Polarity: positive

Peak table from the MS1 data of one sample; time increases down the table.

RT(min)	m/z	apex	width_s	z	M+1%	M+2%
17.00	909.757	1.3e1	3	-	-	-
17.01	677.636	5.5e1	8	-	-	-
17.01	694.671	3.5e1	3	-	-	-
17.01	565.525	5.5e1	7	-	-	-
17.01	605.551	5.4e1	4	-	-	-
17.01	685.408	5.2e1	3	-	-	-
17.01	673.853	2.2e1	5	-	-	-
17.01	668.580	2.2e1	4	-	-	-
17.01	499.387	1.3e1	5	-	-	-
17.02	698.633	6.6e1	3	-	-	-
17.02	540.535	6.2e1	10	-	-	-
17.02	654.598	5.5e1	7	-	-	-
17.02	338.769	5.3e1	3	-	-	-
17.02	586.503	4.7e1	5	-	-	-
17.02	629.565	4.4e1	4	-	-	-
17.02	401.929	3.5e1	4	-	-	-
17.02	613.507	2.5e1	5	-	-	-
17.02	537.898	2.4e1	7	-	-	-
17.02	772.740	2.1e1	4	-	-	-
17.03	697.634	5.9e1	3	-	-	-
17.03	512.504	5.3e1	17	-	-	-
17.03	284.179	3.4e1	3	-	-	-
17.03	511.490	2.4e1	5	-	-	-
17.03	455.354	1.5e1	3	-	-	-
17.04	656.583	6.1e1	16	-	-	-
17.04	677.649	5.6e1	4	-	-	-
17.04	466.418	2.7e1	3	-	-	-
17.04	585.599	2.4e1	5	-	-	-
17.04	429.311	2.3e1	11	-	-	-
17.05	393.288	6.2e1	15	-	-	-
17.05	561.494	4.8e1	14	-	-	-
17.05	754.698	2.6e1	7	-	-	-
17.06	577.527	6.6e1	12	-	-	-
17.06	670.610	5.7e1	7	-	-	-
17.06	702.642	4.8e1	5	-	-	-
17.06	643.561	4.4e1	5	-	-	-
17.06	469.917	4.2e1	6	-	-	-
17.06	717.692	2.5e1	7	-	-	-
17.06	569.823	1.4e1	8	-	-	-
17.06	532.463	6.0e1	12	-	-	-
17.06	673.615	5.6e1	4	-	-	-
17.06	520.463	5.1e1	10	-	-	-
17.06	587.497	4.9e1	4	-	-	-
17.06	523.480	4.2e1	15	-	-	-
17.06	713.628	3.5e1	3	-	-	-
17.06	723.653	2.7e1	4	-	-	-
17.06	499.499	1.5e1	6	-	-	-
17.07	628.549	6.5e1	3	-	-	-
17.07	649.623	6.3e1	6	-	-	-
17.07	629.545	5.8e1	5	-	-	-
17.07	498.888	5.3e1	12	-	-	-
17.07	496.466	5.3e1	7	-	-	-
17.07	391.279	2.8e1	6	-	-	-
17.07	748.719	2.5e1	4	-	-	-
17.07	583.472	2.1e1	3	-	-	-
17.08	572.484	4.5e1	5	-	-	-
17.08	655.575	4.2e1	5	-	-	-
17.08	728.683	3.9e1	3	-	-	-
17.08	530.830	2.8e1	4	-	-	-
17.08	519.447	2.6e1	4	-	-	-
17.08	743.678	2.2e1	4	-	-	-
17.08	855.783	1.9e1	8	-	-	-
17.08	136.014	1.3e1	3	-	-	-
17.08	450.383	1.3e1	5	-	-	-
17.09	589.516	5.3e1	6	-	-	-
17.09	443.325	4.2e1	4	-	-	-
17.09	703.657	3.7e1	2	-	-	-
17.09	693.678	3.6e1	7	-	-	-
17.09	129.980	2.9e1	5	-	-	-
17.09	486.490	2.4e1	4	-	-	-
17.10	677.645	5.9e1	10	-	-	-
17.10	551.514	5.6e1	10	-	-	-
17.10	716.683	5.4e1	7	-	-	-
17.10	665.658	5.1e1	5	-	-	-
17.10	570.578	4.6e1	7	1	41	-
17.10	712.651	3.8e1	5	-	-	-
17.10	547.481	3.8e1	7	-	-	-
17.10	517.422	2.5e1	5	-	-	-
17.10	327.233	1.6e1	7	-	-	-
17.11	600.535	5.4e1	4	-	-	-
17.11	539.501	5.2e1	4	-	-	-
17.11	558.485	4.3e1	7	-	-	-
17.11	583.574	4.1e1	9	-	-	-
17.11	482.450	3.9e1	8	-	-	-
17.11	545.451	3.3e1	4	-	-	-
17.11	741.862	2.2e1	4	-	-	-
17.12	115.080	5.7e1	6	-	-	-
17.12	575.503	5.5e1	4	-	-	-
17.12	770.814	4.8e1	9	-	-	-
17.12	697.624	4.1e1	6	-	-	-
17.12	585.493	3.6e1	4	-	-	-
17.12	721.690	3.1e1	3	-	-	-
17.12	727.646	2.6e1	4	-	-	-
17.12	471.324	2.2e1	5	-	-	-
17.12	689.653	5.3e1	10	-	-	-
17.12	718.690	5.2e1	8	-	-	-
17.12	559.473	4.1e1	5	-	-	-
17.12	699.640	3.9e1	6	-	-	-
17.12	146.974	3.9e1	4	-	-	-
17.12	507.445	3.7e1	12	-	-	-
17.13	657.583	6.2e1	14	-	-	-
17.13	601.516	6.2e1	8	-	-	-
17.13	629.558	5.9e1	4	-	-	-
17.13	533.465	3.3e1	4	-	-	-
17.13	708.488	2.5e1	4	-	-	-
17.13	478.426	2.4e1	4	-	-	-
17.13	511.499	2.4e1	5	-	-	-
17.13	103.952	2.1e1	10	-	-	-
17.14	546.484	5.8e1	12	-	-	-
17.14	537.496	5.5e1	9	-	-	-
17.14	157.078	5.0e1	22	-	-	-
17.14	573.490	4.8e1	4	-	-	-
17.14	146.978	4.6e1	17	-	-	-
17.14	732.706	4.1e1	4	-	-	-
17.14	712.629	3.7e1	3	-	-	-
17.14	129.984	3.1e1	10	-	-	-
17.15	537.503	6.1e1	32	-	-	-
17.15	669.595	4.8e1	10	-	-	-
17.15	730.687	4.2e1	3	-	-	-
17.15	598.603	3.5e1	5	-	-	-
17.15	530.448	2.9e1	8	-	-	-
17.15	625.508	2.8e1	6	-	-	-
17.15	499.489	2.4e1	4	-	-	-
17.15	326.869	2.1e1	5	-	-	-
17.15	569.828	1.2e1	4	-	-	-
17.16	600.525	6.0e1	5	-	-	-
17.16	670.604	6.0e1	5	-	-	-
17.16	496.467	5.6e1	35	-	-	-
17.16	508.463	5.4e1	7	-	-	-
17.16	655.580	4.7e1	5	-	-	-
17.16	494.457	3.8e1	5	-	-	-
17.16	766.699	2.6e1	8	-	-	-
17.16	775.772	2.4e1	3	-	-	-
17.16	143.062	1.4e1	4	-	-	-
17.17	572.502	5.7e1	13	-	-	-
17.17	525.492	4.4e1	3	-	-	-
17.17	838.806	4.3e1	6	-	-	-
17.17	570.470	3.9e1	6	-	-	-
17.17	518.448	3.7e1	3	-	-	-
17.17	571.473	3.3e1	4	-	-	-
17.17	754.680	2.7e1	7	-	-	-
17.17	905.733	2.0e1	6	-	-	-
17.17	491.411	2.0e1	4	-	-	-
17.17	186.141	1.7e1	5	-	-	-
17.17	702.832	6.1e1	9	-	-	-
17.17	726.660	4.6e1	5	-	-	-
17.17	559.483	3.4e1	4	-	-	-
17.17	447.894	2.7e1	9	-	-	-
17.18	406.321	5.2e1	8	-	-	-
17.18	535.481	4.8e1	18	-	-	-
17.18	714.648	4.1e1	6	-	-	-
17.18	599.502	3.8e1	7	-	-	-
17.18	513.513	2.7e1	5	-	-	-
17.19	512.487	5.2e1	3	-	-	-
17.19	641.569	4.9e1	5	-	-	-
17.19	699.629	3.6e1	6	-	-	-
17.19	509.476	3.0e1	3	-	-	-
17.19	583.864	2.2e1	9	-	-	-
17.20	575.509	6.2e1	12	-	-	-
17.20	587.506	5.0e1	21	-	-	-
17.20	573.503	4.0e1	5	-	-	-
17.20	683.611	3.8e1	8	-	-	-
17.20	129.982	3.4e1	3	-	-	-
17.20	723.637	3.0e1	4	-	-	-
17.20	136.015	1.3e1	4	-	-	-
17.21	586.517	6.0e1	4	-	-	-
17.21	728.678	5.0e1	5	-	-	-
17.21	711.643	4.5e1	5	-	-	-
17.21	613.514	4.1e1	9	-	-	-
17.21	556.459	2.4e1	4	-	-	-
17.22	549.492	5.9e1	12	-	-	-
17.22	713.641	3.3e1	6	-	-	-
17.22	557.452	2.7e1	3	-	-	-
17.22	787.818	2.6e1	2	-	-	-
17.22	495.449	2.4e1	4	-	-	-
17.22	326.863	2.2e1	4	-	-	-
17.23	700.647	6.3e1	26	-	-	-
17.23	611.609	5.7e1	8	-	-	-
17.23	687.649	4.5e1	4	-	-	-
17.23	545.448	2.4e1	4	-	-	-
17.23	500.499	2.3e1	9	-	-	-
17.23	803.758	1.6e1	7	-	-	-
17.23	671.594	5.7e1	12	-	-	-
17.23	570.577	5.0e1	7	-	-	-
17.23	525.496	3.6e1	4	-	-	-
17.23	528.540	3.2e1	6	-	-	-
17.23	543.444	2.6e1	6	-	-	-
17.23	341.258	2.2e1	6	-	-	-
17.23	470.462	2.1e1	5	-	-	-
17.23	725.626	2.0e1	4	-	-	-
17.24	547.486	4.1e1	4	-	-	-
17.24	541.535	4.0e1	6	-	-	-
17.24	754.703	3.1e1	4	-	-	-
17.24	509.454	3.0e1	4	-	-	-
17.24	758.684	2.7e1	4	-	-	-
17.25	679.669	5.3e1	7	-	-	-
17.25	682.586	4.7e1	5	-	-	-
17.25	1084.740	3.1e1	6	-	-	-
17.26	510.481	6.4e1	16	-	-	-
17.26	1347.852	5.5e1	4	-	-	-
17.26	443.326	4.5e1	2	-	-	-
17.26	777.510	4.4e1	3	-	-	-
17.26	673.870	3.2e1	9	-	-	-
17.26	748.729	2.6e1	5	-	-	-
17.26	488.342	1.9e1	4	-	-	-
17.27	586.509	5.4e1	3	-	-	-
17.27	680.687	5.3e1	4	-	-	-
17.27	698.636	5.3e1	4	-	-	-
17.27	712.650	4.4e1	5	-	-	-
17.27	406.313	3.9e1	8	-	-	-
17.27	697.603	3.4e1	4	-	-	-
17.27	514.523	2.5e1	5	-	-	-
17.27	456.432	1.8e1	6	-	-	-
17.27	741.648	1.6e1	4	-	-	-
17.28	675.633	6.0e1	5	-	-	-
17.28	553.526	5.7e1	4	-	-	-
17.28	753.386	5.4e1	7	-	-	-
17.28	694.681	4.3e1	4	-	-	-
17.28	469.906	3.8e1	6	-	-	-
17.28	1349.820	3.5e1	4	-	-	-
17.28	756.711	3.0e1	5	-	-	-
17.28	746.726	3.0e1	5	-	-	-
17.28	733.729	2.2e1	7	-	-	-
17.28	600.529	6.5e1	3	-	-	-
17.28	689.655	5.2e1	7	-	-	-
17.28	667.574	2.8e1	6	-	-	-
17.28	530.821	2.7e1	11	-	-	-
17.28	819.493	2.3e1	7	-	-	-
17.28	796.736	2.2e1	4	-	-	-
17.28	841.782	1.8e1	10	-	-	-
17.29	413.258	6.2e1	9	-	-	-
17.29	601.520	5.7e1	12	-	-	-
17.29	535.482	4.8e1	7	-	-	-
17.29	714.668	4.6e1	10	-	-	-
17.29	447.890	2.3e1	9	-	-	-
17.29	495.445	2.2e1	9	-	-	-
17.29	537.894	2.2e1	6	-	-	-
17.30	770.818	6.0e1	8	-	-	-
17.30	706.688	5.3e1	7	-	-	-
17.30	443.321	5.0e1	4	-	-	-
17.30	558.493	4.3e1	10	-	-	-
17.30	518.448	4.0e1	3	-	-	-
17.30	751.739	2.7e1	6	-	-	-
17.30	693.584	2.7e1	4	-	-	-
17.30	768.721	2.5e1	5	-	-	-
17.30	855.781	2.1e1	5	-	-	-
17.31	703.663	4.3e1	4	-	-	-
17.31	585.490	4.3e1	6	-	-	-
17.31	802.744	3.4e1	5	-	-	-
17.31	584.473	3.1e1	5	-	-	-
17.32	487.350	4.6e1	10	-	-	-
17.32	523.485	4.2e1	5	-	-	-
17.32	1083.729	3.2e1	3	-	-	-
17.32	787.791	2.2e1	6	-	-	-
17.33	544.465	3.4e1	7	-	-	-
17.33	482.449	3.4e1	6	-	-	-
17.33	555.543	3.2e1	4	-	-	-
17.33	355.269	2.9e1	11	-	-	-
17.34	634.848	5.6e1	4	-	-	-
17.34	546.473	5.4e1	7	-	-	-
17.34	838.792	4.1e1	4	-	-	-
17.34	701.646	3.9e1	3	-	-	-
17.34	517.425	2.2e1	4	-	-	-
17.34	462.840	2.1e1	6	-	-	-
17.34	642.568	6.3e1	9	-	-	-
17.34	569.552	6.0e1	5	-	-	-
17.34	669.578	5.5e1	3	-	-	-
17.34	643.563	5.3e1	7	-	-	-
17.34	570.557	5.1e1	3	-	-	-
17.34	597.590	4.8e1	3	-	-	-
17.34	726.643	3.8e1	4	-	-	-
17.34	605.875	3.7e1	5	-	-	-
17.34	741.833	3.5e1	4	-	-	-
17.34	666.805	2.7e1	4	-	-	-
17.34	519.456	2.7e1	9	-	-	-
17.34	197.968	1.8e1	8	-	-	-
17.34	785.710	1.7e1	9	-	-	-
17.35	706.698	5.7e1	3	-	-	-
17.35	704.684	5.7e1	5	-	-	-
17.35	535.472	3.7e1	6	-	-	-
17.35	712.657	3.7e1	4	-	-	-
17.35	129.984	3.5e1	14	-	-	-
17.35	654.670	2.8e1	6	-	-	-
17.35	492.445	2.7e1	4	-	-	-
17.35	719.706	2.5e1	5	-	-	-
17.35	753.685	2.1e1	4	-	-	-
17.36	680.671	5.8e1	12	-	-	-
17.36	615.539	5.8e1	5	-	-	-
17.36	659.601	5.5e1	10	-	-	-
17.36	520.463	5.4e1	10	-	-	-
17.36	906.775	4.4e1	7	-	-	-
17.36	699.615	4.2e1	6	-	-	-
17.36	545.455	3.6e1	4	-	-	-
17.36	746.690	3.1e1	4	-	-	-
17.36	619.420	2.2e1	4	-	-	-
17.37	573.486	3.9e1	10	-	-	-
17.37	490.416	2.7e1	3	-	-	-
17.37	945.820	1.9e1	4	-	-	-
17.38	510.484	5.9e1	5	-	-	-
17.38	643.572	5.7e1	6	-	-	-
17.38	469.906	4.3e1	4	-	-	-
17.38	681.573	3.3e1	3	-	-	-
17.38	974.777	2.8e1	5	-	-	-
17.38	454.427	1.7e1	9	-	-	-
17.39	563.511	5.9e1	9	-	-	-
17.39	698.193	3.4e1	8	-	-	-
17.39	583.450	2.1e1	5	-	-	-
17.39	645.591	6.2e1	5	-	-	-
17.39	634.862	6.2e1	3	-	-	-
17.39	718.675	5.1e1	4	-	-	-
17.39	714.656	4.9e1	6	-	-	-
17.39	494.456	4.7e1	7	-	-	-
17.39	707.670	4.3e1	3	-	-	-
17.39	558.484	3.9e1	4	-	-	-
17.39	527.505	3.4e1	5	-	-	-
17.39	476.415	2.2e1	3	-	-	-
17.39	469.374	1.9e1	3	-	-	-
17.39	1013.778	1.7e1	4	-	-	-
17.40	600.521	6.3e1	13	-	-	-
17.40	677.643	6.0e1	8	-	-	-
17.40	641.559	5.1e1	6	-	-	-
17.40	655.574	4.9e1	6	-	-	-
17.40	484.464	3.4e1	4	-	-	-
17.40	509.468	3.1e1	8	-	-	-
17.40	505.437	2.6e1	5	-	-	-
17.40	870.734	2.6e1	8	-	-	-
17.41	553.523	5.6e1	5	-	-	-
17.41	506.454	4.2e1	8	-	-	-
17.41	528.520	3.5e1	6	-	-	-
17.41	492.437	3.0e1	11	-	-	-
17.41	699.192	2.9e1	6	-	-	-
17.41	651.837	2.3e1	4	-	-	-
17.41	828.751	1.7e1	5	-	-	-
17.42	671.611	5.2e1	4	-	-	-
17.42	679.665	5.2e1	4	-	-	-
17.42	484.477	3.1e1	4	-	-	-
17.42	530.448	2.5e1	7	-	-	-
17.42	493.434	1.9e1	8	-	-	-
17.42	103.949	1.7e1	4	-	-	-
17.43	601.533	4.9e1	5	-	-	-
17.43	146.978	3.8e1	9	-	-	-
17.43	532.469	3.7e1	5	-	-	-
17.43	673.880	2.8e1	5	-	-	-
17.43	457.325	1.6e1	5	-	-	-
17.43	1278.659	1.5e1	4	-	-	-
17.44	586.509	5.9e1	10	-	-	-
17.44	726.652	4.2e1	8	-	-	-
17.44	516.448	2.3e1	6	-	-	-
17.44	499.482	1.7e1	4	-	-	-
17.45	558.486	5.0e1	10	-	-	-
17.45	724.673	5.0e1	5	-	-	-
17.45	496.459	4.6e1	5	-	-	-
17.45	539.505	4.5e1	7	-	-	-
17.45	701.638	4.4e1	5	-	-	-
17.45	523.483	3.8e1	4	-	-	-
17.45	443.324	3.3e1	7	-	-	-
17.45	243.933	2.4e1	6	-	-	-
17.45	355.279	1.8e1	6	-	-	-
17.45	611.604	5.7e1	8	-	-	-
17.45	546.474	5.6e1	6	-	-	-
17.45	600.530	5.5e1	4	-	-	-
17.45	525.497	4.4e1	11	-	-	-
17.45	518.444	3.6e1	8	-	-	-
17.45	425.350	3.5e1	5	-	-	-
17.45	537.890	3.3e1	3	-	-	-
17.45	507.461	3.1e1	2	-	-	-
17.45	792.688	1.5e1	5	-	-	-
17.46	510.488	6.2e1	4	-	-	-
17.46	586.522	5.5e1	5	-	-	-
17.46	573.495	4.2e1	5	-	-	-
17.46	598.605	3.9e1	8	-	-	-
17.46	469.914	3.5e1	2	-	-	-
17.47	675.619	4.9e1	8	-	-	-
17.47	691.665	4.9e1	4	-	-	-
17.47	482.441	4.4e1	5	-	-	-
17.47	570.568	4.1e1	3	-	-	-
17.47	605.884	3.4e1	8	-	-	-
17.47	786.743	2.1e1	5	-	-	-
17.48	698.622	6.3e1	12	-	-	-
17.48	563.509	5.6e1	13	-	-	-
17.48	559.470	4.3e1	4	-	-	-
17.48	447.894	3.4e1	7	-	-	-
17.48	476.407	2.2e1	4	-	-	-
17.48	808.775	1.6e1	3	-	-	-
17.49	575.509	6.3e1	6	-	-	-
17.49	512.502	5.9e1	14	-	-	-
17.49	413.260	5.3e1	5	-	-	-
17.49	712.650	3.8e1	10	-	-	-
17.49	556.568	2.9e1	3	-	-	-
17.49	326.868	2.6e1	9	-	-	-
17.49	467.413	2.0e1	4	-	-	-
17.49	491.404	1.7e1	5	-	-	-
17.50	560.493	6.6e1	17	-	-	-
17.50	673.609	5.8e1	17	-	-	-
17.50	508.464	5.7e1	10	-	-	-
17.50	687.640	5.3e1	7	-	-	-
17.50	523.492	4.8e1	6	-	-	-
17.50	406.317	3.9e1	3	-	-	-
17.50	708.485	3.8e1	7	-	-	-
17.50	720.706	3.5e1	5	-	-	-
